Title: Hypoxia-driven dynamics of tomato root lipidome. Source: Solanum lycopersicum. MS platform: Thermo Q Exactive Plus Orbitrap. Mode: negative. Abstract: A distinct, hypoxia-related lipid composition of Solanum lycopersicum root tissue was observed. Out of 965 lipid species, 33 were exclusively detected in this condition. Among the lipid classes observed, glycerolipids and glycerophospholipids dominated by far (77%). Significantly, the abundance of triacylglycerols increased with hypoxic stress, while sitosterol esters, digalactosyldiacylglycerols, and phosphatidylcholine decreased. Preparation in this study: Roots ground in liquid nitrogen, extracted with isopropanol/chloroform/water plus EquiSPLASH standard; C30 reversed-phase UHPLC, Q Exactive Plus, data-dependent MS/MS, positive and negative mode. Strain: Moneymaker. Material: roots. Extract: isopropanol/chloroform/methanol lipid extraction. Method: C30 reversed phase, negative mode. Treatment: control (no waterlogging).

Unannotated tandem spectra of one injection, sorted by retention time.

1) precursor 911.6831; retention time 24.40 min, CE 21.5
• 235.0828|29
• 253.0928|86
• 279.2329|723
• 367.3582|999
• 603.4457|26

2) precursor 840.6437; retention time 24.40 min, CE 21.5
• 68.9768|480
• 100.9322|157
• 115.9194|446
• 158.9745|999
• 279.2330|744
• 293.2493|132
• 367.3573|43
• 381.3738|214
• 578.4212|61
• 840.6491|670

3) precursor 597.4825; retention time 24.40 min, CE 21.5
• 100.9321|32
• 112.9840|22
• 115.9194|69
• 147.0554|27
• 158.9744|178
• 159.9754|9
• 162.0261|7
• 163.0325|142
• 569.4881|75
• 597.4824|999

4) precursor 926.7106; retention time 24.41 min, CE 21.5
• 100.0389|610
• 101.0227|38
• 119.0336|66
• 142.0500|82
• 283.2643|999
• 297.2800|758
• 307.2642|54
• 325.2750|397
• 614.4448|60
• 880.7016|165

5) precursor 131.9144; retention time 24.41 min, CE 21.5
• 99.9244|60
• 100.9320|43
• 115.9194|999

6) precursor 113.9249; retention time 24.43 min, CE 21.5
• 57.0331|22
• 59.0487|26
• 68.9943|627
• 69.9976|524
• 70.0282|24
• 81.9716|13
• 97.9300|97
• 113.9249|999

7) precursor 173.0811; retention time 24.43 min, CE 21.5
• 59.0122|33
• 99.9243|28
• 111.0801|545
• 112.0833|31
• 115.9195|39
• 116.9268|52
• 129.0543|37
• 129.0909|45
• 129.8780|72
• 173.0810|999

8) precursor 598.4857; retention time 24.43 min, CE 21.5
• 100.9322|17
• 112.9843|19
• 115.9192|43
• 147.0557|19
• 158.9744|85
• 159.9750|34
• 163.0324|126
• 164.0354|26
• 570.4901|82
• 598.4857|999

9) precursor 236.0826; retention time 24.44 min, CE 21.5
• 91.9300|286
• 103.9187|271
• 107.9249|89
• 174.0087|314
• 176.0242|826
• 178.0401|999
• 203.8645|98
• 203.9400|133
• 204.9397|232
• 236.0830|226

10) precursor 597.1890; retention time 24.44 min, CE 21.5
• 100.9320|188
• 112.9843|157
• 115.9194|430
• 147.0553|155
• 158.9745|888
• 163.0325|999
• 214.9923|37
• 569.4893|516

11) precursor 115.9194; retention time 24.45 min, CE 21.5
• 99.9243|126
• 115.9194|999

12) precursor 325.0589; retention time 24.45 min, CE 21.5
• 135.9558|10
• 161.0170|13
• 162.0247|321
• 163.0325|141
• 175.8653|12
• 300.7456|11
• 325.0587|999

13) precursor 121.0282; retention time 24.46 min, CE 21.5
• 70.0476|210
• 94.0283|73
• 121.0282|999

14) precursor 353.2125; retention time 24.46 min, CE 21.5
• 104.1254|14
• 174.9104|16
• 193.2225|14
• 353.2122|999

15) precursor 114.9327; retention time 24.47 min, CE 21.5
• 59.0122|13
• 68.9943|154
• 71.0483|18
• 97.9299|97
• 99.9243|469
• 114.9327|999

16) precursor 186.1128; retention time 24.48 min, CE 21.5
• 125.0959|571
• 142.8970|229
• 143.0699|28
• 158.8921|349
• 186.1127|999

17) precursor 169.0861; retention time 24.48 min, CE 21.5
• 55.0173|40
• 71.0487|80
• 81.0327|35
• 83.0487|48
• 97.0646|80
• 123.0804|47
• 123.0931|34
• 125.0593|128
• 125.0959|999
• 169.0860|340

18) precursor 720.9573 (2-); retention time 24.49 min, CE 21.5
• 152.9946|70
• 277.2173|999
• 278.2206|151
• 279.2330|423
• 280.2361|70
• 413.2099|375
• 414.2142|75
• 415.2251|83
• 720.9577|62
• 1163.6912|81

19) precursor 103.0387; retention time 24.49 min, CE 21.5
• 57.0331|999
• 59.0486|200
• 99.9242|102
• 100.9246|164
• 103.0384|381

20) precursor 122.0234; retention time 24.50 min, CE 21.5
• 71.1716|98
• 71.1762|102
• 71.1794|106
• 85.8229|43
• 94.0284|391
• 95.0122|58
• 122.0235|999

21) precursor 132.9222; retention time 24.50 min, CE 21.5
• 100.9321|74
• 115.9194|999
• 116.9196|42
• 132.9222|203

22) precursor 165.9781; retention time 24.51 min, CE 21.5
• 57.9744|7
• 134.0056|9
• 165.9781|999

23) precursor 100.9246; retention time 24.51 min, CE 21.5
• 83.9293|17
• 100.9246|999

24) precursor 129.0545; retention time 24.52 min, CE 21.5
• 84.9373|158
• 85.0281|999
• 99.9242|476
• 101.0231|397
• 125.0331|136
• 129.0544|318

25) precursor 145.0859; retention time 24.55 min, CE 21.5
• 83.0488|62
• 99.0798|40
• 99.9242|52
• 100.9322|558
• 101.0592|68
• 101.9321|51
• 115.9193|999
• 116.9194|105
• 116.9272|41
• 145.0862|61

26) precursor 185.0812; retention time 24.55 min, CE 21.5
• 65.9602|24
• 105.0138|24
• 123.0805|49
• 125.0959|129
• 138.8890|41
• 140.8988|659
• 141.0910|381
• 156.8938|999
• 181.9107|24
• 185.0809|277

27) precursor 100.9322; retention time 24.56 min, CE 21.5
• 99.9243|331
• 100.9020|6
• 100.9246|412
• 100.9321|999
• 100.9660|17
• 101.0229|9

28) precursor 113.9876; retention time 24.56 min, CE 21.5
• 57.0331|48
• 59.0487|46
• 68.9942|999
• 69.9877|244
• 69.9976|790
• 70.0283|33
• 97.9300|171
• 113.9876|193

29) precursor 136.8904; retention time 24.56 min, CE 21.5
• 93.0331|171
• 117.8939|10
• 136.8905|999

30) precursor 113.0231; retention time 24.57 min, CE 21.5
• 68.9943|999
